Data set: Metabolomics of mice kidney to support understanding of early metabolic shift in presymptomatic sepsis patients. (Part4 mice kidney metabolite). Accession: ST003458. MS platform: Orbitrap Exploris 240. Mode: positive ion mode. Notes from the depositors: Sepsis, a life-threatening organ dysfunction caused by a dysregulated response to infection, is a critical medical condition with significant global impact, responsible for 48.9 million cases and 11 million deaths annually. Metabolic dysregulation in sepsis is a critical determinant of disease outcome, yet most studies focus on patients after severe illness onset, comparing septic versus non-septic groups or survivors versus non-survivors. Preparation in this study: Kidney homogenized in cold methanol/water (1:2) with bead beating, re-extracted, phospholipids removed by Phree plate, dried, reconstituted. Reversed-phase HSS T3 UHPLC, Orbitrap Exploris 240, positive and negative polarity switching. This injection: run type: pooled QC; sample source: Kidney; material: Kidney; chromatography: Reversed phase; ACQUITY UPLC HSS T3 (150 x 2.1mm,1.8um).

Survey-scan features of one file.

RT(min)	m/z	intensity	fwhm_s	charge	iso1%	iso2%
8.42	330.227	3.1e5	3	-	-	-
8.43	239.164	1.7e6	3	1	15	-
8.43	297.204	6.5e5	57	-	-	-
8.43	183.102	4.7e5	5	-	-	-
8.43	256.191	3.8e5	3	-	-	-
8.43	86.060	2.7e5	4	-	-	-
8.44	310.201	8.3e5	3	-	-	-
8.44	205.159	4.3e5	4	-	-	-
8.44	368.301	4.0e5	3	-	-	-
8.45	198.185	7.5e5	3	-	-	-
8.46	301.249	6.7e5	3	-	-	-
8.46	289.194	2.8e5	3	-	-	-
8.48	291.196	1.0e6	3	1	21	-
8.48	331.188	8.7e5	3	-	-	-
8.48	165.055	3.8e5	4	-	-	-
8.48	253.143	3.5e5	4	-	-	-
8.50	485.811	1.8e6	3	-	-	-
8.50	503.822	9.4e5	5	-	-	-
8.50	163.977	8.5e5	3	-	-	-
8.50	294.920	8.5e5	7	-	-	-
8.50	365.278	6.4e5	4	-	-	-
8.50	240.232	3.9e5	3	-	-	-
8.51	280.248	7.7e5	3	-	-	-
8.51	186.185	3.0e5	4	-	-	-
8.51	375.060	2.5e5	3	-	-	-
8.52	354.285	1.9e6	4	1	18	-
8.52	203.107	1.9e6	3	1	12	-
8.52	221.117	1.3e6	4	1	13	-
8.52	238.144	5.9e5	4	-	-	-
8.52	263.222	5.1e5	4	-	-	-
8.52	294.206	4.4e5	3	-	-	-
8.52	357.049	4.0e5	3	-	-	-
8.52	320.243	3.5e5	6	-	-	-
8.52	392.086	3.2e5	3	-	-	-
8.52	315.136	3.1e5	3	-	-	-
8.55	230.211	3.6e5	4	-	-	-
8.61	235.169	1.1e6	3	1	17	-
8.61	256.300	8.2e5	5	1	16	-
8.63	189.073	1.4e6	80	-	-	-
8.66	267.157	8.8e5	3	-	-	-
